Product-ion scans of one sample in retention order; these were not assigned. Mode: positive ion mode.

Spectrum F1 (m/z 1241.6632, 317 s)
strong (>30%): 441.2996 649.3109 730.9393 734.3609 864.4355 864.9362 1131.0552 1131.5562 1151.6742 1241.6619

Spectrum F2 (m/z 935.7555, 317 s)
strong (>30%): 136.0731 143.1150 169.1305 231.1663 233.1241 261.1183 649.3112 649.8118 650.3129 723.3456

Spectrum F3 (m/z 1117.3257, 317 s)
strong (>30%): 392.1854 491.2527 640.3553
medium (5-30%): 215.1349 323.1659 360.1861 410.1962 543.3038 601.3237 641.3591

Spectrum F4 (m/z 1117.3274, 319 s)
strong (>30%): 323.1670 360.1855 392.1869 491.2527 640.3549 641.3602
medium (5-30%): 120.0789 197.1256 410.1949 526.2640

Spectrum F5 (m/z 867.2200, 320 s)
strong (>30%): 116.0687 226.1153 340.1564 342.1755 365.2130 453.2394 455.2581 583.3154 638.3394 698.3765

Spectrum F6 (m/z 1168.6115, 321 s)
strong (>30%): 583.3127 601.3250 698.3756 1032.5934
medium (5-30%): 226.1167 340.1568 455.2576 602.3254 638.3397 699.3809

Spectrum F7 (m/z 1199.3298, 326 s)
strong (>30%): 340.1571 455.2602 583.3168 698.3776 699.3801 1032.5925
medium (5-30%): 226.1155 227.0987 638.3439 1033.5967

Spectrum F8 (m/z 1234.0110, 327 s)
strong (>30%): 227.0998 340.1598 455.2584 583.3156 584.3213 698.3755 699.3806 1032.5955
medium (5-30%): 226.1154 300.1888

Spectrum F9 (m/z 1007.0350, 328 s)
strong (>30%): 201.1207 227.0996 300.1880 326.1666 340.1568 453.2395 455.2578 475.2165 583.3152 584.3187

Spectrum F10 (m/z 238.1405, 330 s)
strong (>30%): 178.1199
medium (5-30%): 109.0636 119.0835 136.1106 137.0942 148.0738 179.1234 238.1406
weak (<5%): 137.1130 150.1261

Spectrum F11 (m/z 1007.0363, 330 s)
strong (>30%): 227.0987 300.1887 326.1657 340.1554 453.2387 455.2565 475.2146 583.3174 584.3233 638.3415

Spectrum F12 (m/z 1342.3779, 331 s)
strong (>30%): 227.1002 326.1664 475.2146 583.3164 638.3394 1032.5936 1057.5260
medium (5-30%): 476.2192 584.3176 698.3788

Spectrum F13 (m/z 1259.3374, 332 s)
strong (>30%): 411.2198 574.2781 583.3154 698.3772 699.3790 1032.5957
medium (5-30%): 383.2225 455.2592 584.3183 609.3303

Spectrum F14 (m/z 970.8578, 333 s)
strong (>30%): 169.1311 183.1466 211.1414 219.0763 231.1673 339.1983 344.1229 441.3009 656.2975 730.9416

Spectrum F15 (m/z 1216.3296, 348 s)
strong (>30%): 197.1268 296.1922 340.1576 365.2132 453.2393 455.2570 583.3176 638.3445 1032.5939 1033.5961

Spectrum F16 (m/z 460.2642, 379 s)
strong (>30%): 119.0838 135.0785
medium (5-30%): 91.0561 107.0849 120.0895 129.0516
weak (<5%): 121.0886 136.0799 415.1996

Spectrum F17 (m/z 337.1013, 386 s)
strong (>30%): 182.0787 196.1100
medium (5-30%): 140.0667 154.0630 197.1113
weak (<5%): 167.0700

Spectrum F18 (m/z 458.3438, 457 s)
strong (>30%): 121.0640 133.0853 165.0889 247.2036 291.2280 315.1760
medium (5-30%): 89.0598 147.0775 209.1165 248.2080

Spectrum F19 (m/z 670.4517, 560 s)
strong (>30%): 670.4530
medium (5-30%): 577.5128
weak (<5%): 667.3990

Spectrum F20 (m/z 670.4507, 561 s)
strong (>30%): 670.4512
medium (5-30%): 282.2838 300.2927 575.4990 577.5185

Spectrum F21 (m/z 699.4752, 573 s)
strong (>30%): 603.5295 699.4743
medium (5-30%): 265.2553 339.2863 604.5358
weak (<5%): 155.0121 599.5035 601.5171 605.5507 697.4786

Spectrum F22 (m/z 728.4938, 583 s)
strong (>30%): 728.4924
medium (5-30%): 184.0744 447.2934 627.5193 631.5643
weak (<5%): 606.5353 679.4482 725.5148

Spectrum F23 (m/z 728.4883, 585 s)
strong (>30%): 728.4951
medium (5-30%): 505.3413 631.5596
weak (<5%): 157.1231 175.1315 605.5490 621.4220 627.5209

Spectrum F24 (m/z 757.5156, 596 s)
strong (>30%): 184.0739 757.5162
medium (5-30%): 447.2906 755.4582
weak (<5%): 117.0908 184.0481 186.1239 389.2560 621.4279 737.5193

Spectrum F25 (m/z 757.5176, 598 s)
strong (>30%): 184.0725 757.5154
medium (5-30%): 117.0933 755.4572
weak (<5%): 447.2910 448.2915 621.4095 737.5010

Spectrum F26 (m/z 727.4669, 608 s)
strong (>30%): 727.4692
medium (5-30%): 604.5364 605.5482 606.5530 626.5231 631.5668 725.4907
weak (<5%): 120.9664 475.2947 704.9744

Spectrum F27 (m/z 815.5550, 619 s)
strong (>30%): 184.0727 815.5573
medium (5-30%): 505.3345 633.5844
weak (<5%): 117.0920 175.1329 389.2496 447.2942 563.3773 621.4141

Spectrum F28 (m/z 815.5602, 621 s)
strong (>30%): 815.5577
medium (5-30%): 184.0729 447.2984 505.3378 633.5776
weak (<5%): 117.0907 175.1307 563.3666 621.4190 679.4627

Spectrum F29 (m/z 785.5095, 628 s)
strong (>30%): 184.0740 785.5103
medium (5-30%): 417.2471
weak (<5%): 86.0975 87.0450 190.9012 762.5122 763.0054 766.4978 783.5342

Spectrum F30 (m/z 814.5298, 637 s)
strong (>30%): 184.0725 814.5324
medium (5-30%): 533.3313
weak (<5%): 87.0425 200.1196 417.2484 475.2797 591.3712 649.4069 707.4642

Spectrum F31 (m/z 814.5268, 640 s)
strong (>30%): 184.0729 814.5327
medium (5-30%): 87.0435 99.0789 184.0401 417.2464 591.3747 649.4078 765.4878

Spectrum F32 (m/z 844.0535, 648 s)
strong (>30%): 844.0557
medium (5-30%): 184.0719 417.2441 475.2872 533.3234 649.4149
weak (<5%): 200.1168 359.2021 765.5004 841.5696

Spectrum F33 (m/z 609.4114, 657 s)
strong (>30%): 609.4095
medium (5-30%): 310.3138 389.2624 390.2588 438.2857 447.2903 505.3251 525.3513 563.3807 606.6931

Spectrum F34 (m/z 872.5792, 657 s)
strong (>30%): 872.5728
medium (5-30%): 475.2857 533.3234 649.4097 707.4514 870.0974
weak (<5%): 184.0740 417.2436 591.3773 823.5334

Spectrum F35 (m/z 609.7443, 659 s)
strong (>30%): 609.7469
medium (5-30%): 505.3365
weak (<5%): 389.2459 607.5345

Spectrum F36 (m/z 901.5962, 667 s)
strong (>30%): 901.5947
medium (5-30%): 87.0443 417.2435 649.4119 707.4544 765.4956
weak (<5%): 157.1252 533.3250 591.3693 899.6167

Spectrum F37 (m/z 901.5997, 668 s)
strong (>30%): 901.5919
medium (5-30%): 475.2849 533.3309 649.4117 707.4536 899.1108
weak (<5%): 87.0446 200.1207 591.3745 766.5151

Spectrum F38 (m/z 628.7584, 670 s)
strong (>30%): 628.7589
medium (5-30%): 447.2873 467.3054 505.3313 563.3787 621.4149
weak (<5%): 389.2496 564.3797 622.3989 625.3698

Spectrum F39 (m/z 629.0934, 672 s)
strong (>30%): 629.0923
medium (5-30%): 380.2452 409.2654 447.2881 505.3293
weak (<5%): 389.2458 409.7697 467.3052 564.3776 612.4052

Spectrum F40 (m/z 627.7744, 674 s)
strong (>30%): 117.0878 389.2499 447.2889 467.3117 496.3282 505.3296 621.4150 624.0281 624.3793 625.0311

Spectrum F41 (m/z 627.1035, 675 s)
strong (>30%): 624.0349
medium (5-30%): 186.1212 447.2942 467.3053 505.3452 563.3636 621.4206 624.3864 625.0352 625.3858

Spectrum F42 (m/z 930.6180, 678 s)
strong (>30%): 930.6170
medium (5-30%): 200.1223 475.2825 533.3272 591.3741 649.4108 765.4947 928.6404
weak (<5%): 87.0444 928.1392

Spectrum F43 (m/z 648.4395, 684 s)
strong (>30%): 648.4387
weak (<5%): 322.2036 389.2531 409.2571 438.7853 447.2921 467.3110 505.3324 554.3618 621.4228

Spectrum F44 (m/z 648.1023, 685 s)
strong (>30%): 648.1031
medium (5-30%): 409.2661 438.2865 467.3054 505.3305
weak (<5%): 380.2467 389.2439 447.2912 554.3658 563.3787

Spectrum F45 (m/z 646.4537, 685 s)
strong (>30%): 389.2517 409.7710 438.7970 447.2925 467.3049 496.8303 505.3320 563.3779 621.4191

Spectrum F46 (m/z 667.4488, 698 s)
strong (>30%): 667.4484
weak (<5%): 438.2873 447.2941

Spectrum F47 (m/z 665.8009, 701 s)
strong (>30%): 87.0450 117.0901 380.2484 394.2476 438.2935 447.2962 467.3101 563.3743 651.4359 651.7668

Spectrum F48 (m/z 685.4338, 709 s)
strong (>30%): 685.4352
weak (<5%): 553.3314

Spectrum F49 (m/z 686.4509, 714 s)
strong (>30%): 686.4493
medium (5-30%): 447.2900 670.7729 671.4469
weak (<5%): 87.0447 452.2804 452.7873 475.2854 539.3459 671.1224

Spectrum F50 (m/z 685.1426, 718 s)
strong (>30%): 409.2650 452.2883 475.2901 510.3157 554.8701 563.3715 591.3693 670.7751 671.1191 683.4233

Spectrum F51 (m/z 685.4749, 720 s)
strong (>30%): 87.0412 117.0923 409.2647 423.2706 447.2890 467.3072 670.7755 671.1359 679.4534 683.4373

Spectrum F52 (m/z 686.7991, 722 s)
strong (>30%): 686.7985
medium (5-30%): 438.2866 467.3037
weak (<5%): 389.2534 409.2677 467.8080 525.3514 525.8491 621.4123 679.4590

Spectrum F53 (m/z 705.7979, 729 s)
strong (>30%): 705.7991
medium (5-30%): 423.2644 452.7853 475.2865 686.8135 690.1163 690.4572 690.7933
weak (<5%): 591.3680 650.4166

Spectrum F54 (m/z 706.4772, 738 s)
strong (>30%): 706.4806
medium (5-30%): 447.2899 505.3376 679.4666
weak (<5%): 380.2450 409.7656 452.2883 467.3142 496.3368 621.4129

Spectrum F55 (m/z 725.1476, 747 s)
strong (>30%): 725.1482
medium (5-30%): 394.2422 452.2892 481.3003 603.5422 625.4929 685.4416 686.4329 706.1507 707.4440

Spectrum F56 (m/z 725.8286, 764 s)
strong (>30%): 725.8286
medium (5-30%): 380.2462 438.2937 467.8106 496.3318

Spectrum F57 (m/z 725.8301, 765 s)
strong (>30%): 725.8296
medium (5-30%): 496.3335 685.4357
weak (<5%): 380.2424 722.4786

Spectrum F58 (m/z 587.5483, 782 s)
strong (>30%): 587.5473

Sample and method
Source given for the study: food metagenome
Instrument: maXis
Sample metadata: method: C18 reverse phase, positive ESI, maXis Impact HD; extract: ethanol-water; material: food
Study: GFOP - Food - Plate1-26;28
